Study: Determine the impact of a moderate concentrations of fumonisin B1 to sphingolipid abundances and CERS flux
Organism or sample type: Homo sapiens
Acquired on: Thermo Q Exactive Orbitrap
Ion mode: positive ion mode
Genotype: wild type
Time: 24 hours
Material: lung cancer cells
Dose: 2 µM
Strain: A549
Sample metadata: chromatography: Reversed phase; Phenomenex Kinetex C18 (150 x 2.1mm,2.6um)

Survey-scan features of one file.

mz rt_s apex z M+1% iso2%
726.535 700 5.4e5 - - -
847.544 700 5.3e5 - - -
1473.944 700 4.8e5 - - -
1468.121 700 3.8e5 - - -
1497.164 701 1.8e6 1 95 46
649.519 701 1.7e6 1 51 -
1598.116 701 8.5e5 1 83 83
932.614 701 8.4e5 - - -
755.578 701 6.2e5 - - -
1495.094 701 4.6e5 - - -
645.582 701 4.0e5 - - -
1533.159 701 1.0e6 - - -
842.590 701 7.5e5 - - -
1455.117 701 5.3e5 - - -
1506.050 701 4.7e5 - - -
608.512 701 4.1e5 - - -
1535.179 702 1.2e6 1 109 42
1557.111 702 7.1e5 - - -
1483.148 702 4.8e5 - - -
1502.195 702 3.2e5 - - -
846.541 702 1.0e6 - - -
607.391 703 1.8e6 1 55 -
721.613 703 1.3e6 1 28 -
778.574 703 1.1e6 1 43 -
1515.063 703 7.6e5 1 92 -
1556.062 703 7.0e5 1 59 -
1462.120 703 5.4e5 1 107 -
624.418 703 2.9e5 - - -
1485.064 703 2.8e5 - - -
698.512 703 1.7e6 1 43 -
719.605 703 1.0e6 1 43 -
563.503 703 9.6e5 1 49 -
788.598 703 8.6e5 - - -
930.607 703 8.5e5 1 74 -
864.801 703 4.5e5 - - -
923.790 703 2.6e5 - - -
858.279 704 1.7e6 - - -
668.619 704 1.6e6 1 40 -
1508.067 704 1.2e6 1 87 74
1440.044 704 5.9e5 1 116 72
